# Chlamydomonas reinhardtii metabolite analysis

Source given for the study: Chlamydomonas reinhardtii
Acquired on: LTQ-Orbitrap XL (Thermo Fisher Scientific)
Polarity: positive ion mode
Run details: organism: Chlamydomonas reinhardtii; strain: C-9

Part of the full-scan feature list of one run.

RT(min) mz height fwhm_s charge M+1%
28.57 1170.4146 6.8e5 16 1 45
28.57 371.1131 2.5e5 22 1 13
28.73 307.1474 3.9e5 28 1 10
29.26 541.2806 3.6e5 236 - -
29.26 174.1277 3.4e5 1067 - -
29.31 277.1369 3.7e5 25 1 7
29.31 255.1549 2.3e5 25 1 11
29.74 1315.4410 6.8e5 22 1 57
29.74 1337.4227 3.8e5 19 1 46
29.74 1332.4676 3.6e5 19 1 53
29.84 741.4006 2.8e5 57 2 46
30.21 894.6921 3.3e5 44 1 29
30.21 201.0566 2.0e5 26 2 13
30.32 1118.3642 2.1e5 50 1 16
30.42 894.8926 4.3e5 44 - -
30.42 895.0930 4.0e5 50 - -
30.42 895.2936 2.4e5 50 - -
30.48 886.4832 2.3e5 49 - -
30.58 199.0697 3.8e5 21 2 13
30.58 292.1016 2.4e5 21 2 24
30.63 169.0458 1.2e6 9 - -
30.68 151.0353 1.0e7 11 - -
30.68 153.0327 1.4e6 8 - -
30.73 151.0351 1.4e7 16 - -
30.73 184.9855 2.7e6 14 1 4
30.73 182.9851 1.4e6 25 1 3
30.77 255.9388 2.4e5 19 1 15
30.81 750.2348 1.3e6 19 2 75
30.81 192.0618 2.3e5 46 - -
30.86 151.0352 2.0e7 27 1 12
30.86 169.0458 3.1e6 27 1 4
30.86 265.0155 2.1e6 40 1 24
30.86 223.9890 1.3e6 43 1 26
30.86 241.9995 4.4e5 38 - -
30.86 170.0466 4.0e5 38 1 9
30.86 239.0163 3.7e5 35 1 22
31.04 548.6028 1.4e6 66 - -
31.04 842.2771 3.3e5 16 1 35
31.09 547.9352 1.9e6 71 - -
31.09 562.3360 9.5e5 69 2 76
31.17 151.0352 1.8e7 30 1 5
31.17 152.0365 2.2e6 41 - -
31.22 548.2693 1.9e6 71 1 9
31.22 548.9365 5.6e5 66 - -
31.31 411.4537 1.1e6 84 - -
31.31 411.2031 1.0e6 87 2 58
31.31 190.9793 5.2e5 33 - -
31.31 411.9540 2.5e5 35 - -
31.35 192.9762 2.7e5 30 1 15
31.40 187.0564 3.2e5 22 - -
31.44 151.0376 2.3e5 49 - -
31.77 831.2612 5.5e5 21 2 85
32.49 1004.3303 1.9e6 18 1 45
32.65 1084.2967 2.4e5 26 1 38
32.86 195.0876 2.4e5 1015 - -
33.13 181.9882 3.8e5 32 - -
33.18 1118.7229 3.2e5 41 - -
33.18 179.0637 2.1e5 982 - -
33.70 553.2610 1.2e6 37 3 96
33.70 156.5925 3.9e5 49 2 12
33.70 255.9440 2.3e5 37 - -
33.75 167.0128 3.6e6 37 1 5
33.75 415.1975 1.2e6 31 2 38
33.75 415.4481 1.1e6 28 - -
33.75 570.3249 5.4e5 34 2 67
33.75 171.9917 2.3e5 37 - -
33.86 167.0128 3.3e6 31 1 6
34.01 185.0233 4.2e5 21 - -
34.01 193.9736 3.0e5 21 - -
34.06 1118.7229 3.3e5 46 1 67
34.11 171.1492 9.3e5 453 - -
34.11 179.0637 2.1e5 27 1 7
34.47 187.1263 2.2e5 1027 - -
34.73 199.9878 3.2e5 175 - -
34.73 261.4908 2.8e5 31 - -
34.78 158.9613 1.2e6 67 - -
34.78 158.0028 7.0e5 140 - -
34.78 173.0301 3.2e5 58 - -
34.78 1176.3497 2.0e5 22 - -
34.84 1343.6841 2.7e5 22 1 37
34.88 1291.3917 4.7e5 28 - -
34.88 1291.6427 2.9e5 24 - -
34.88 1176.0993 2.8e5 22 - -
34.88 1476.0187 2.7e5 15 - -
34.93 1291.1412 4.2e5 24 - -
34.93 1475.7324 3.9e5 21 - -
34.93 1344.1134 3.8e5 22 - -
34.93 1475.5893 3.6e5 18 - -
34.93 1343.8269 3.5e5 24 - -
34.93 1343.9701 3.3e5 24 - -
34.93 1291.0160 3.1e5 24 1 49
34.93 1291.7683 3.0e5 12 - -
34.93 1344.2563 2.9e5 22 - -
35.07 350.1168 4.5e6 47 1 15
35.07 380.0320 3.2e6 39 1 16
35.07 553.2610 2.4e6 41 3 87
35.07 415.1974 1.8e6 17 2 40
35.07 379.0383 1.7e6 36 1 6
35.07 415.4481 1.7e6 15 - -
35.07 547.9352 1.0e6 47 3 94
35.07 411.2031 7.0e5 19 1 12
35.07 586.6348 3.3e5 149 3 90
35.07 368.1274 2.6e5 39 - -
35.10 1080.2176 6.8e5 50 3 168
35.10 820.1518 2.1e5 14 - -
35.16 1114.5518 4.2e5 82 2 147
35.44 551.8531 3.2e5 50 1 9
35.55 540.6122 4.1e6 147 3 97
35.55 551.3514 5.5e5 56 1 24
35.55 810.4417 2.7e5 55 2 91
35.55 843.4540 2.6e5 45 - -
35.63 1101.6961 2.6e6 87 1 64
35.98 541.6146 6.4e5 82 - -
36.66 535.2709 3.8e5 174 - -
36.78 534.9366 5.2e5 124 - -
36.82 308.0005 8.7e6 344 - -
38.41 378.0349 1.1e6 24 - -
39.92 378.0350 1.3e6 39 - -
39.92 377.0412 2.0e5 39 - -
39.99 548.6090 2.8e5 46 - -
41.10 378.0350 1.1e6 23 - -
41.25 308.0057 3.1e6 12 - -
41.25 310.0027 3.1e6 9 - -
41.25 235.1844 1.7e6 9 - -
